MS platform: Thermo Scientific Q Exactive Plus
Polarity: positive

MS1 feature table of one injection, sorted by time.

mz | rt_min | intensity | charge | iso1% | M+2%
504.363 | 15.03 | 1.7e6 | 2 | 53 | -
582.457 | 15.03 | 1.3e6 | 1 | 36 | -
556.405 | 15.03 | 1.0e6 | 2 | 58 | -
507.848 | 15.03 | 7.9e5 | 2 | 55 | -
637.468 | 15.03 | 6.1e5 | 2 | 61 | -
992.708 | 15.03 | 5.8e5 | 1 | 50 | 23
716.551 | 15.03 | 5.7e5 | 1 | 41 | -
496.858 | 15.03 | 5.2e5 | 2 | 51 | -
545.402 | 15.04 | 1.5e6 | 1 | 33 | 7
615.455 | 15.04 | 8.0e5 | 2 | 57 | -
541.382 | 15.04 | 6.3e5 | 2 | 52 | -
593.442 | 15.04 | 6.1e5 | - | - | -
538.431 | 15.05 | 1.2e6 | 1 | 32 | -
510.399 | 15.05 | 6.0e5 | 1 | 25 | -
490.348 | 15.06 | 5.2e5 | 2 | 57 | -
501.376 | 15.07 | 1.8e6 | 1 | 28 | 5
144.982 | 15.09 | 1.7e6 | - | - | -
698.498 | 15.09 | 7.8e5 | 1 | 46 | 11
494.405 | 15.10 | 1.2e6 | 1 | 30 | -
556.529 | 15.11 | 9.1e5 | 1 | 37 | 8
457.350 | 15.12 | 1.1e6 | 1 | 27 | 4
450.379 | 15.15 | 7.6e5 | 1 | 24 | -
328.321 | 15.20 | 1.5e6 | 1 | 21 | 2
549.415 | 15.20 | 6.0e5 | 2 | 62 | -
308.295 | 15.20 | 4.8e5 | 1 | 21 | -
408.368 | 15.22 | 5.8e5 | - | - | -
427.356 | 15.27 | 2.5e6 | 1 | 31 | 5
445.367 | 15.27 | 1.3e6 | 1 | 31 | 5
485.359 | 15.27 | 1.3e6 | 1 | 31 | 6
384.347 | 15.27 | 9.2e5 | 1 | 24 | 3
463.377 | 15.27 | 6.1e5 | 1 | 31 | 6
512.503 | 15.32 | 1.2e6 | 1 | 35 | 7
686.541 | 15.32 | 7.1e5 | 1 | 41 | 11
630.509 | 15.33 | 7.3e5 | 1 | 44 | 10
642.514 | 15.35 | 9.6e5 | 1 | 36 | 8
598.488 | 15.40 | 1.1e6 | 1 | 35 | 8
554.463 | 15.43 | 1.2e6 | 1 | 31 | 6
510.436 | 15.49 | 9.4e5 | 1 | 29 | 5
124.087 | 15.56 | 5.5e5 | - | - | -
124.087 | 15.67 | 5.1e5 | - | - | -
563.413 | 15.68 | 7.9e5 | 2 | 64 | -
578.436 | 15.68 | 7.4e5 | - | - | -
284.295 | 15.76 | 5.5e5 | 1 | 19 | 2
592.434 | 16.02 | 5.1e5 | 2 | 61 | -
607.457 | 16.20 | 4.8e5 | 2 | 66 | -
670.468 | 17.18 | 5.1e5 | 1 | 46 | 10
144.982 | 17.63 | 8.0e5 | - | - | -
144.982 | 17.73 | 7.6e5 | - | - | -
144.982 | 17.84 | 8.7e5 | - | - | -
144.982 | 17.94 | 1.1e6 | - | - | -
146.980 | 17.95 | 5.0e5 | - | - | -
146.980 | 18.01 | 1.4e6 | - | - | -
122.096 | 18.01 | 1.1e6 | - | - | -
142.159 | 18.02 | 1.8e6 | - | - | -
123.080 | 18.02 | 1.2e6 | 1 | 7 | -
122.096 | 18.04 | 2.7e6 | 1 | 7 | -
90.976 | 18.04 | 6.2e5 | - | - | -
129.988 | 18.05 | 1.7e6 | 1 | 2 | -
107.967 | 18.05 | 1.0e6 | - | - | -
540.535 | 18.05 | 6.1e5 | 1 | 42 | 9
128.143 | 18.06 | 3.4e6 | 1 | 7 | -
158.964 | 18.06 | 3.3e6 | - | - | -
102.128 | 18.06 | 3.2e6 | 1 | 6 | -
142.159 | 18.06 | 2.9e6 | 1 | 10 | -
265.963 | 18.06 | 1.7e6 | - | - | -
194.117 | 18.06 | 1.2e6 | - | - | -
90.091 | 18.06 | 1.2e6 | - | - | -
128.107 | 18.06 | 1.1e6 | - | - | -
104.071 | 18.06 | 7.7e5 | - | - | -
226.012 | 18.06 | 7.4e5 | - | - | -
87.044 | 18.06 | 7.4e5 | - | - | -
491.274 | 18.06 | 5.2e5 | - | - | -
186.981 | 18.07 | 3.1e6 | - | - | -
224.128 | 18.07 | 2.6e6 | - | - | -
86.060 | 18.07 | 1.4e6 | - | - | -
469.292 | 18.07 | 1.3e6 | 1 | 20 | -
140.996 | 18.07 | 1.2e6 | - | - | -
140.068 | 18.07 | 1.1e6 | - | - | -
304.894 | 18.07 | 7.9e5 | - | - | -
495.308 | 18.07 | 7.6e5 | - | - | -
108.081 | 18.07 | 5.2e5 | - | - | -
103.955 | 18.07 | 4.8e5 | - | - | -
165.991 | 18.08 | 2.1e6 | - | - | -
97.969 | 18.08 | 1.9e6 | - | - | -
181.988 | 18.08 | 1.2e6 | - | - | -
98.961 | 18.08 | 1.1e6 | - | - | -
274.274 | 18.08 | 1.1e6 | - | - | -
167.986 | 18.08 | 1.0e6 | - | - | -
109.515 | 18.08 | 8.8e5 | - | - | -
140.961 | 18.08 | 8.5e5 | - | - | -
99.012 | 18.08 | 7.2e5 | - | - | -
101.509 | 18.08 | 6.4e5 | - | - | -
94.045 | 18.08 | 6.1e5 | - | - | -
143.981 | 18.08 | 6.0e5 | - | - | -
100.957 | 18.08 | 5.3e5 | - | - | -
180.990 | 18.08 | 5.2e5 | - | - | -
110.521 | 18.08 | 4.7e5 | - | - | -
111.522 | 18.10 | 2.9e6 | - | - | -
205.017 | 18.10 | 2.9e6 | - | - | -
90.507 | 18.10 | 2.8e6 | - | - | -
115.964 | 18.10 | 2.8e6 | - | - | -
207.017 | 18.10 | 2.8e6 | 1 | 6 | 37
109.022 | 18.10 | 2.6e6 | - | - | -
97.514 | 18.10 | 2.2e6 | - | - | -
223.988 | 18.10 | 2.1e6 | - | - | -
108.517 | 18.10 | 1.9e6 | - | - | -
120.025 | 18.10 | 1.8e6 | - | - | -
113.017 | 18.10 | 1.8e6 | - | - | -
138.995 | 18.10 | 1.8e6 | - | - | -
112.967 | 18.10 | 1.7e6 | - | - | -
117.959 | 18.10 | 1.2e6 | - | - | -
91.504 | 18.10 | 1.2e6 | - | - | -
153.993 | 18.10 | 1.0e6 | - | - | -
90.526 | 18.10 | 1.0e6 | - | - | -
131.533 | 18.10 | 8.9e5 | - | - | -
89.008 | 18.10 | 8.5e5 | - | - | -
158.986 | 18.10 | 7.8e5 | - | - | -
121.023 | 18.10 | 7.5e5 | - | - | -
152.995 | 18.10 | 7.1e5 | - | - | -
102.034 | 18.10 | 6.9e5 | - | - | -
130.522 | 18.10 | 6.2e5 | - | - | -
181.014 | 18.10 | 6.1e5 | - | - | -
137.987 | 18.10 | 6.0e5 | - | - | -
111.519 | 18.10 | 4.8e5 | - | - | -
195.993 | 18.10 | 4.7e5 | - | - | -
84.081 | 18.11 | 2.7e6 | 1 | 8 | -
92.037 | 18.12 | 2.8e6 | - | - | -
172.956 | 18.12 | 1.2e6 | - | - | -
174.957 | 18.12 | 4.7e5 | - | - | -
98.013 | 18.16 | 1.9e6 | - | - | -
97.514 | 18.16 | 1.1e6 | - | - | -
200.995 | 18.24 | 7.4e5 | - | - | -
199.988 | 18.27 | 7.8e5 | - | - | -
114.091 | 18.43 | 3.9e6 | - | - | -
158.961 | 18.45 | 2.2e6 | - | - | -
158.961 | 18.56 | 2.3e6 | - | - | -
158.961 | 18.66 | 2.3e6 | - | - | -
88.076 | 18.81 | 1.3e6 | - | - | -
88.076 | 18.92 | 1.4e6 | - | - | -
88.076 | 18.96 | 1.4e6 | - | - | -
114.091 | 18.97 | 2.7e6 | - | - | -
113.963 | 18.99 | 1.4e6 | - | - | -
88.076 | 19.02 | 1.5e6 | - | - | -
158.961 | 19.10 | 1.8e6 | - | - | -
114.091 | 19.13 | 2.5e6 | - | - | -
88.076 | 19.20 | 1.6e6 | - | - | -
118.086 | 19.31 | 2.8e6 | - | - | -
158.961 | 19.31 | 1.7e6 | - | - | -
88.076 | 19.31 | 1.7e6 | - | - | -
158.961 | 19.37 | 1.7e6 | - | - | -
158.961 | 19.61 | 1.6e6 | - | - | -
88.076 | 19.85 | 1.8e6 | - | - | -
113.964 | 19.85 | 1.5e6 | - | - | -
98.512 | 19.92 | 2.6e6 | - | - | -
